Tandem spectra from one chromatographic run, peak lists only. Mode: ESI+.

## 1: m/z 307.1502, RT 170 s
95.032 (4) / 97.019 (4) / 99.046 (2) / 137.088 (5) / 161.091 (5) / 166.092 (4) / 167.062 (5) / 167.108 (4) / 168.074 (5) / 173.057 (3) / 179.036 (4) / 179.095 (3) / 187.062 (4) / 218.078 (4) / 221.113 (5) / 229.025 (4) / 231.069 (3) / 232.136 (4) / 249.090 (4) / 251.205 (4) / 265.138 (4) / 266.136 (3) / 271.153 (3) / 279.057 (4) / 284.026 (3) / 289.128 (3) / 305.129 (6) / 307.152 (100)

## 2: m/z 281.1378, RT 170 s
123.043 (44) / 127.064 (21) / 134.107 (25) / 137.118 (34) / 138.138 (23) / 141.088 (21) / 157.067 (23) / 165.090 (29) / 167.054 (26) / 167.069 (26) / 171.072 (21) / 186.093 (21) / 195.099 (23) / 197.021 (26) / 205.152 (22) / 215.022 (26) / 225.106 (25) / 229.122 (26) / 245.162 (26) / 263.134 (29) / 263.245 (23) / 264.110 (24) / 264.248 (23) / 265.138 (100) / 265.214 (22) / 265.236 (27) / 265.263 (26) / 279.115 (52)

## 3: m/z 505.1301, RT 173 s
139.036 (39) / 193.049 (43) / 194.113 (42) / 210.052 (44) / 212.075 (44) / 220.002 (61) / 221.085 (45) / 249.061 (46) / 249.112 (66) / 258.065 (53) / 263.087 (96) / 265.129 (66) / 267.121 (58) / 267.158 (88) / 269.172 (47) / 275.057 (42) / 275.096 (45) / 277.113 (81) / 279.071 (77) / 281.124 (44) / 295.078 (39) / 295.118 (100) / 297.165 (42) / 309.057 (42) / 338.088 (39) / 451.184 (42) / 503.139 (69) / 503.228 (43)

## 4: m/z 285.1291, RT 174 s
85.103 (6) / 95.081 (5) / 97.974 (6) / 99.083 (5) / 122.103 (7) / 129.090 (5) / 133.091 (6) / 135.108 (5) / 151.144 (5) / 167.038 (7) / 167.117 (5) / 179.099 (5) / 180.060 (5) / 184.096 (7) / 185.158 (6) / 195.118 (5) / 211.097 (8) / 223.131 (7) / 229.073 (6) / 249.139 (9) / 253.095 (7) / 261.075 (5) / 267.112 (6) / 267.143 (11) / 267.209 (5) / 283.150 (13) / 283.195 (5) / 285.126 (100)

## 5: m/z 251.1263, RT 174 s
109.054 (4) / 123.049 (5) / 125.042 (2) / 127.077 (3) / 141.053 (4) / 162.100 (4) / 163.101 (3) / 169.075 (3) / 169.957 (1) / 175.080 (4) / 179.136 (7) / 189.088 (4) / 191.085 (4) / 193.062 (5) / 207.098 (4) / 217.132 (3) / 219.116 (5) / 223.138 (3) / 233.125 (6) / 233.182 (5) / 234.125 (3) / 235.090 (4) / 235.142 (7) / 235.295 (2) / 237.091 (3) / 247.072 (4) / 249.121 (7) / 251.123 (100)

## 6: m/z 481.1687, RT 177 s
151.069 (4) / 180.985 (5) / 181.048 (100) / 182.052 (11) / 183.064 (5) / 186.126 (3) / 199.018 (4) / 199.051 (6) / 233.060 (3) / 239.067 (3) / 249.071 (3) / 253.154 (3) / 255.118 (3) / 267.124 (5) / 267.154 (25) / 268.164 (7) / 281.147 (3) / 293.092 (3) / 295.111 (5) / 319.124 (8) / 321.130 (10) / 325.071 (9) / 326.089 (5) / 333.047 (3) / 343.103 (17) / 344.095 (7) / 354.171 (3) / 479.215 (4)

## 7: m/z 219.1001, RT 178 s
105.039 (24) / 143.109 (12) / 158.072 (12) / 160.085 (14) / 169.068 (12) / 170.070 (11) / 171.077 (16) / 173.045 (12) / 174.056 (14) / 178.054 (13) / 178.969 (12) / 179.011 (12) / 183.051 (14) / 183.138 (12) / 184.132 (17) / 189.058 (12) / 189.096 (7) / 191.108 (15) / 202.097 (8) / 203.105 (16) / 215.019 (25) / 219.098 (100)

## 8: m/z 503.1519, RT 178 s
143.104 (16) / 163.071 (17) / 181.090 (17) / 191.134 (19) / 193.140 (16) / 208.769 (19) / 211.168 (55) / 219.012 (16) / 223.138 (22) / 258.078 (20) / 267.153 (82) / 268.161 (59) / 270.141 (17) / 284.117 (17) / 285.133 (26) / 297.097 (19) / 321.185 (20) / 331.109 (16) / 337.089 (22) / 338.109 (100) / 351.179 (20) / 373.125 (16) / 373.213 (27) / 383.146 (19) / 423.093 (17) / 469.189 (16) / 483.174 (23) / 501.179 (22)

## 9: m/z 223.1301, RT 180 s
109.053 (6) / 159.115 (3) / 162.029 (5) / 164.116 (11) / 174.107 (4) / 177.094 (2) / 179.069 (2) / 194.872 (1) / 207.144 (6) / 223.129 (100)

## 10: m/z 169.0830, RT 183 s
79.053 (6) / 105.039 (6) / 107.083 (9) / 109.075 (10) / 122.102 (3) / 123.120 (2) / 145.972 (7) / 150.137 (9) / 151.069 (5) / 151.105 (8) / 158.001 (5) / 169.086 (100)

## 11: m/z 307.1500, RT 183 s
103.043 (2) / 125.098 (3) / 137.036 (2) / 137.099 (2) / 143.085 (1) / 155.057 (2) / 162.969 (2) / 165.115 (2) / 167.106 (3) / 193.131 (3) / 221.096 (2) / 227.019 (2) / 229.080 (1) / 231.055 (2) / 243.094 (2) / 243.119 (1) / 247.034 (1) / 252.193 (2) / 255.041 (1) / 263.106 (1) / 270.127 (2) / 271.171 (1) / 277.154 (2) / 287.151 (2) / 297.093 (2) / 299.082 (2) / 305.134 (6) / 307.150 (100)

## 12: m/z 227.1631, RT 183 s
96.033 (24) / 109.074 (15) / 109.099 (61) / 120.096 (23) / 127.105 (45) / 129.123 (21) / 149.060 (18) / 163.115 (28) / 165.127 (24) / 166.116 (14) / 167.030 (25) / 167.085 (17) / 167.112 (37) / 168.145 (20) / 169.117 (27) / 173.130 (20) / 182.029 (20) / 183.099 (23) / 185.091 (21) / 191.038 (19) / 191.079 (25) / 207.128 (24) / 209.120 (29) / 209.147 (100) / 210.157 (48) / 211.090 (34) / 211.112 (18) / 217.073 (19)

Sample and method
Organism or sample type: Homo sapiens
Mass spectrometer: maXis
Study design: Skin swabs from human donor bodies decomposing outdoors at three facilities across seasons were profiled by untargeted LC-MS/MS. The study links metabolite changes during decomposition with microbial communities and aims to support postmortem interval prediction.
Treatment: decomposition of donor body outdoors
Clinical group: deceased
Material: skin swab
Extract: 80% methanol
Method: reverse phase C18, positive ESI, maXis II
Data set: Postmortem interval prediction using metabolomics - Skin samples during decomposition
